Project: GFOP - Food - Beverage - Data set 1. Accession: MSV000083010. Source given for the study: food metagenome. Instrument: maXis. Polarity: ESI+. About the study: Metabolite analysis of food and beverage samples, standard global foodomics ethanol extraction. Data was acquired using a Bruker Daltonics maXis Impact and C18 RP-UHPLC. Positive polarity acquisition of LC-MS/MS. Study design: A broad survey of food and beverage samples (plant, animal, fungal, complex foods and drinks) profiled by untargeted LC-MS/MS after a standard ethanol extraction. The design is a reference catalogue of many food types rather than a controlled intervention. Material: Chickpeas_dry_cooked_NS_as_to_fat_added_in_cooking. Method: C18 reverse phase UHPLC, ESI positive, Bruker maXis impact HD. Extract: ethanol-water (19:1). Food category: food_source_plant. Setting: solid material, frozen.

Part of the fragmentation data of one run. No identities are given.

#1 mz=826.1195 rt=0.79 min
- Top (above 50% of base peak): 622.0291
- High (20-50%): 188.0702
- Mid (5-20%): 623.0336, 205.0971
- Low (below 5%): 203.0546, 189.0745

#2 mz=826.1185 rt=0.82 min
- Top (above 50% of base peak): 622.0287
- High (20-50%): 188.0707
- Mid (5-20%): 623.0314, 205.0965
- Low (below 5%): 624.0337, 540.0052, 206.0999, 203.0495, 189.0743

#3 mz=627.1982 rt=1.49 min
- Top (above 50% of base peak): 624.0323
- High (20-50%): 351.0861
- Mid (5-20%): 625.0381, 623.0295, 560.0211, 542.0097, 352.0905, 333.0725, 240.0547
- Low (below 5%): 627.2031, 480.0034, 478.0030, 457.9875, 369.0910, 334.0784, 307.0977, 305.0743, 295.1251

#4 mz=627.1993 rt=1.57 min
- Top (above 50% of base peak): 624.0317
- High (20-50%): 351.0880
- Mid (5-20%): 627.1974, 625.0408, 623.0307, 542.0128, 498.1495, 369.0917, 352.0833, 333.0764
- Low (below 5%): 295.1247, 240.0536

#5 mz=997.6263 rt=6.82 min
- Top (above 50% of base peak): 520.3403
- High (20-50%): 521.3436
- Mid (5-20%): 184.0728
- Low (below 5%): 522.3439, 502.3310, 104.1071

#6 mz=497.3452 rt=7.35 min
- Top (above 50% of base peak): 497.3450
- Mid (5-20%): 184.0725
- Low (below 5%): 217.1032, 104.1077

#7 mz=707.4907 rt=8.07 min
- Top (above 50% of base peak): 707.4917
- High (20-50%): 184.0731
- Low (below 5%): 705.4911, 509.2494

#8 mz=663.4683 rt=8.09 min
- Top (above 50% of base peak): 663.4664
- Low (below 5%): 622.0257, 184.0733

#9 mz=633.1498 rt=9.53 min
- Top (above 50% of base peak): 633.1495
- Mid (5-20%): 431.0881, 361.0256, 358.0652, 357.0665, 356.0692, 355.0677, 301.0575, 299.0598, 287.0070, 286.0096, 225.0590, 224.0644, 223.0641, 149.0386
- Low (below 5%): 360.0207, 285.0068, 227.0426

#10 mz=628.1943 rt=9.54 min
- Top (above 50% of base peak): 355.0702, 299.0612
- High (20-50%): 371.1032, 359.0263, 357.0705, 356.0701, 300.0638, 285.0102, 225.0438, 223.0629
- Mid (5-20%): 429.0881, 373.0836, 372.0941, 360.0317, 297.0837, 287.0083, 281.0474, 73.0484

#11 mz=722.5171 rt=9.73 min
- Top (above 50% of base peak): 722.5203
- High (20-50%): 719.5300, 184.0739
- Mid (5-20%): 720.5195, 623.4969, 601.5164, 578.5288
- Low (below 5%): 720.4716, 719.4608, 621.4922, 579.5237, 578.4843, 577.5167

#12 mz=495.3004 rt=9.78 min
- Top (above 50% of base peak): 495.3005
- High (20-50%): 494.5673
- Mid (5-20%): 495.5686

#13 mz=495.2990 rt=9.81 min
- Top (above 50% of base peak): 494.5659
- High (20-50%): 495.5714
- Mid (5-20%): 495.2997
- Low (below 5%): 494.4669

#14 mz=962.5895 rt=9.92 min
- Top (above 50% of base peak): 962.5916
- Mid (5-20%): 683.3621, 681.3476
- Low (below 5%): 799.5395, 684.3621, 682.3481, 338.2775

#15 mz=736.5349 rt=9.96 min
- Top (above 50% of base peak): 736.5335
- Low (below 5%): 482.3079, 184.0731

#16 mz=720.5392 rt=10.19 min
- Top (above 50% of base peak): 720.5393
- Mid (5-20%): 537.5070
- Low (below 5%): 717.4422, 625.5176, 623.5001, 602.5251, 599.5045, 578.5242, 577.5173, 555.5140, 538.5168, 536.5015, 411.3634, 282.2779, 273.2593, 272.2611, 184.0721, 135.1151

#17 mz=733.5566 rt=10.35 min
- Top (above 50% of base peak): 733.5597, 597.4868
- High (20-50%): 591.4988, 453.3170, 184.0726
- Mid (5-20%): 719.4623, 621.4899, 598.4944, 592.5090, 454.3163, 411.3494, 306.2818, 263.2330, 261.2161
- Low (below 5%): 676.5220, 337.2776, 320.2513, 149.1319

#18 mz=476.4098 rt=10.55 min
- Top (above 50% of base peak): 431.3522, 167.0704
- High (20-50%): 432.3511, 207.1012, 165.0538, 151.0741
- Mid (5-20%): 413.3424, 235.1324, 221.1164, 203.1084, 193.0858, 181.0865, 179.1068, 179.0708, 177.0926, 168.0738, 165.0899, 137.0591

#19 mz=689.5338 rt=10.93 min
- Top (above 50% of base peak): 689.5327
- Mid (5-20%): 686.4573, 548.4713, 547.4710, 407.2757, 351.2542
- Low (below 5%): 687.4301, 339.2946

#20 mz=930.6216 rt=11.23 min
- Top (above 50% of base peak): 930.6187
- Mid (5-20%): 763.5093, 762.5046, 719.4604, 707.4586, 164.0093
- Low (below 5%): 765.4984, 720.4728, 649.4178, 621.4877, 600.5042, 599.5264, 591.3784, 533.3307, 475.2860, 307.2629, 229.1394, 203.1317

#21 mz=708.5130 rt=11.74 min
- Top (above 50% of base peak): 663.4537, 607.3904, 551.3290, 495.2664
- High (20-50%): 664.4565, 608.3949, 552.3313, 496.2677
- Mid (5-20%): 665.4620, 609.3940, 553.3375, 439.2029
- Low (below 5%): 708.5093, 551.2351, 497.2751, 440.2033

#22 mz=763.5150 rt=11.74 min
- Top (above 50% of base peak): 101.0708
- High (20-50%): 719.4653, 621.4858, 599.5039, 457.2329, 164.0086
- Mid (5-20%): 763.5097, 720.4628, 622.4912, 600.5106, 458.2356, 439.2223, 426.2379, 337.2726, 184.0725, 120.9654, 102.0733
- Low (below 5%): 761.5770

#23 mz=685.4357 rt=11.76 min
- Top (above 50% of base peak): 685.4360

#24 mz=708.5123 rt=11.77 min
- Top (above 50% of base peak): 663.4534, 607.3913, 551.3292, 495.2661
- High (20-50%): 664.4588, 608.3947, 552.3330, 496.2683
- Mid (5-20%): 665.4603, 609.3989, 553.3364, 439.2028
- Low (below 5%): 708.5099, 497.2733, 440.2068

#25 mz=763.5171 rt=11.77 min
- Top (above 50% of base peak): 101.0708
- High (20-50%): 164.0076
- Mid (5-20%): 763.5057, 719.4633, 622.4889, 621.4830, 599.5038, 457.2324, 120.9654, 102.0743
- Low (below 5%): 761.5751, 720.4672, 600.5030, 458.2336, 439.2242, 426.2356, 337.2726

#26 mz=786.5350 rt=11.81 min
- Top (above 50% of base peak): 784.4857, 124.0868
- High (20-50%): 125.0822
- Mid (5-20%): 663.4517, 607.3920, 551.3248, 184.0738, 128.1051, 123.0918
- Low (below 5%): 664.4490, 608.3911, 504.2425, 461.2053, 439.2231, 325.2114, 126.0905, 122.0970, 105.0712

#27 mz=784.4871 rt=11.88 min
- Top (above 50% of base peak): 784.4862
- High (20-50%): 184.0742
- Mid (5-20%): 504.2466, 461.2130, 439.2258, 325.2105, 124.0875
- Low (below 5%): 782.5588, 781.5466, 599.5086, 505.2428, 462.2115, 440.2217, 437.2019, 306.2740, 187.0323, 167.9777, 146.9814

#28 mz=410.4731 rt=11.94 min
- Top (above 50% of base peak): 410.4726
- Low (below 5%): 186.2262

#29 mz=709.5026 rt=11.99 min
- Top (above 50% of base peak): 641.5117
- High (20-50%): 642.5163
- Mid (5-20%): 706.7932, 706.1357, 705.7972, 663.4545, 643.5186, 607.3923, 551.3329, 495.2690
- Low (below 5%): 706.4733, 664.4547, 608.3958, 496.2769, 90.9764

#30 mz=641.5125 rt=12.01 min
- Top (above 50% of base peak): 641.5105
- Low (below 5%): 211.0943
